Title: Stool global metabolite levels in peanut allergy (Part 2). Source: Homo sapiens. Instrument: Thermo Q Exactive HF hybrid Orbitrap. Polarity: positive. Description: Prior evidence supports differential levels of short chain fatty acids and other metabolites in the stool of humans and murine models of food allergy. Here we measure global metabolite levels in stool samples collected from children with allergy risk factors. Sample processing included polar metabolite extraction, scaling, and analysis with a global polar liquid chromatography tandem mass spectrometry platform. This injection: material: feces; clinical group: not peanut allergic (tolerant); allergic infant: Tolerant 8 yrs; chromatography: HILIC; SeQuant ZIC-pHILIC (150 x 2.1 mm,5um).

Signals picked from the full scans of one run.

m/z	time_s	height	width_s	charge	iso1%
392.1755	231	3.0e5	19	-	-
240.1337	231	2.5e5	11	-	-
252.1334	231	2.0e5	16	-	-
240.0862	231	1.4e5	16	-	-
218.0852	231	1.1e5	29	-	-
362.1430	231	1.1e5	36	-	-
309.0856	233	2.1e5	48	1	27
254.1489	233	1.8e5	32	-	-
139.0181	233	1.5e5	13	-	-
239.1393	233	1.3e5	53	-	-
146.1009	233	1.3e5	16	-	-
247.1745	233	1.3e5	28	-	-
312.2184	233	1.1e5	27	-	-
139.0184	234	1.5e5	64	-	-
218.1393	235	3.8e5	23	-	-
173.1289	235	3.7e5	23	-	-
258.1710	235	3.6e5	23	-	-
240.1344	235	3.1e5	50	-	-
238.1076	235	2.2e5	19	-	-
342.1533	235	2.1e5	31	-	-
307.1661	235	1.9e5	8	-	-
231.1344	235	1.8e5	15	-	-
198.0531	235	1.6e5	16	-	-
244.0982	235	1.3e5	30	-	-
219.1125	235	1.2e5	20	-	-
369.2244	235	1.1e5	50	-	-
232.1182	235	1.1e5	36	-	-
284.1968	237	5.1e5	17	1	18
236.0913	237	2.8e5	34	-	-
272.0844	237	2.8e5	23	-	-
201.0762	237	2.5e5	46	-	-
252.1354	237	1.7e5	23	-	-
167.9942	237	1.6e5	11	-	-
220.1179	237	1.5e5	24	-	-
127.0394	237	1.5e5	11	-	-
229.1073	237	1.2e5	42	-	-
236.0927	238	2.4e5	32	-	-
228.1235	238	1.3e5	29	-	-
166.0871	238	1.2e5	14	-	-
284.1973	239	5.2e5	24	1	18
308.1507	239	2.5e5	67	-	-
342.1564	239	2.1e5	34	-	-
231.1347	239	2.0e5	9	-	-
289.1098	239	2.0e5	25	-	-
234.1344	239	1.7e5	43	-	-
204.1230	239	1.7e5	25	-	-
243.1333	239	1.3e5	46	-	-
146.0816	239	1.2e5	9	-	-
210.1129	241	5.0e5	68	-	-
244.1178	241	3.9e5	12	-	-
293.0620	241	3.0e5	20	-	-
243.0871	241	2.3e5	28	-	-
307.1649	241	1.6e5	21	-	-
176.0857	241	1.4e5	14	-	-
213.1236	241	1.2e5	16	-	-
224.0921	241	1.2e5	31	-	-
90.0557	241	1.1e5	32	-	-
104.0712	242	5.6e5	29	-	-
392.1720	243	3.9e5	35	-	-
293.0643	243	3.5e5	20	-	-
244.1184	243	3.2e5	53	-	-
168.1138	243	2.8e5	27	-	-
277.1772	243	2.3e5	62	-	-
254.1509	243	2.2e5	24	-	-
194.1261	243	1.4e5	45	-	-
169.0863	243	1.3e5	62	-	-
255.0857	243	1.1e5	33	-	-
312.2157	243	1.1e5	40	-	-
101.0796	245	4.9e5	16	-	-
130.0867	245	2.1e5	14	-	-
127.0395	245	2.0e5	16	-	-
213.1605	245	1.5e5	15	-	-
111.0446	245	1.3e5	29	-	-
152.1288	245	1.2e5	19	-	-
213.1239	246	1.2e5	6	-	-
183.1133	247	4.4e5	30	-	-
110.0606	247	2.1e5	16	-	-
212.1501	247	1.9e5	5	-	-
230.1018	247	1.4e5	11	-	-
208.0972	249	4.9e5	51	-	-
196.0973	249	4.3e5	28	-	-
194.0816	251	4.2e5	49	-	-
248.1148	251	3.9e5	6	-	-
185.0813	251	2.6e5	38	-	-
294.1536	251	2.5e5	38	-	-
175.1163	251	2.2e5	75	-	-
232.1187	251	2.0e5	29	-	-
238.1075	251	1.9e5	30	-	-
246.1331	251	1.6e5	27	-	-
260.1504	251	1.1e5	55	-	-
224.0922	251	1.0e5	15	-	-
211.1082	253	3.0e5	26	-	-
294.1559	253	2.5e5	38	-	-
268.1184	253	2.4e5	35	-	-
130.0867	253	2.3e5	28	-	-
152.1003	253	1.6e5	21	-	-
220.1186	253	1.1e5	28	-	-
184.0609	253	1.1e5	34	-	-
284.1973	254	3.5e5	16	-	-
392.1755	254	2.7e5	15	-	-
236.1842	254	2.6e5	18	-	-
112.0761	254	1.5e5	21	-	-
307.1660	254	1.3e5	30	-	-
213.0988	254	1.3e5	44	-	-
134.0717	254	1.2e5	19	-	-
233.0963	254	1.1e5	29	-	-
178.0868	254	1.1e5	28	-	-
142.0867	256	4.2e5	35	-	-
240.1350	256	2.1e5	20	-	-
174.0555	256	1.3e5	34	-	-
175.1082	256	1.2e5	30	-	-
151.0330	257	1.7e5	15	-	-
116.0710	257	1.2e5	58	-	-
256.1183	259	4.5e5	13	1	13
116.0534	259	2.2e5	29	-	-
203.0917	259	1.7e5	24	-	-
127.0394	259	1.6e5	17	-	-
133.0977	259	1.3e5	19	-	-
229.1441	261	2.5e5	15	-	-
204.1233	261	2.4e5	22	-	-
287.1141	261	1.6e5	25	-	-
118.0867	262	6.4e5	26	-	-
154.0866	262	2.3e5	35	-	-
235.1084	262	1.6e5	9	-	-
128.0711	262	1.2e5	11	-	-
297.1454	262	1.1e5	64	-	-
191.0853	263	2.7e5	21	-	-
191.0536	263	1.6e5	18	-	-
326.1608	265	6.4e5	26	-	-
206.0850	265	2.2e5	50	-	-
246.1346	266	2.8e5	11	-	-
225.1238	266	1.9e5	17	-	-
269.1760	266	1.5e5	56	-	-
137.0601	266	1.0e5	68	-	-
216.1233	267	1.7e5	44	-	-
323.1616	268	2.6e5	80	-	-
232.1184	268	2.1e5	14	-	-
230.1026	268	1.7e5	30	-	-
307.1667	268	1.5e5	11	-	-
229.1074	268	1.4e5	29	-	-
224.1281	268	1.4e5	27	-	-
237.1232	268	1.2e5	50	-	-
106.0327	268	1.1e5	21	-	-
287.1150	268	1.1e5	16	-	-
235.1078	268	1.0e5	67	-	-
172.1084	269	3.2e5	19	-	-
127.0872	271	2.8e5	10	-	-
326.1623	272	4.3e5	19	-	-
127.0869	272	3.9e5	17	-	-
287.1979	272	1.4e5	30	-	-
245.0948	272	1.3e5	59	-	-
72.0451	272	1.2e5	16	-	-
232.1549	272	1.1e5	30	-	-
325.1768	273	6.1e5	16	-	-
114.0552	273	1.1e5	12	-	-
237.1241	274	1.4e5	44	-	-
201.1237	276	3.8e5	59	-	-
240.1348	276	2.5e5	12	-	-
224.0920	276	2.1e5	23	-	-
232.1186	276	2.0e5	9	-	-
168.0659	276	1.9e5	10	-	-
312.1443	276	1.7e5	49	-	-
227.1285	276	1.5e5	21	-	-
171.0656	276	1.3e5	62	-	-
191.0535	276	1.3e5	19	-	-
264.1244	276	1.2e5	60	-	-
79.0219	276	1.2e5	15	-	-
271.0616	276	1.2e5	30	-	-
155.0819	277	5.9e5	23	-	-
204.0693	277	5.1e5	26	-	-
308.1480	277	2.7e5	73	-	-
246.1336	277	2.6e5	44	-	-
225.1238	277	2.6e5	18	-	-
236.1844	277	2.4e5	19	-	-
277.1748	277	2.3e5	57	-	-
323.1589	277	2.2e5	54	1	26
417.1792	277	2.1e5	43	-	-
203.0919	277	1.7e5	34	-	-
160.0431	277	1.3e5	14	-	-
160.1165	277	1.3e5	25	-	-
220.1084	277	1.3e5	43	-	-
259.0742	277	1.2e5	44	-	-
230.1396	277	1.1e5	28	-	-
271.0750	277	1.1e5	6	-	-
261.1228	277	1.1e5	55	-	-
155.1071	277	1.1e5	30	-	-
171.1132	278	5.1e5	144	-	-
334.1662	278	4.6e5	41	1	21
213.1235	278	3.6e5	15	-	-
228.1233	278	2.4e5	56	-	-
231.1344	278	2.3e5	31	-	-
236.1218	278	1.7e5	13	-	-
216.1236	278	1.6e5	15	-	-
167.1072	278	1.2e5	47	-	-
282.1324	278	1.2e5	38	-	-
310.1473	278	1.1e5	23	-	-
169.1227	278	1.0e5	36	-	-
123.0802	279	2.2e5	11	-	-
200.0555	279	1.5e5	12	-	-
210.0766	279	1.1e5	30	-	-
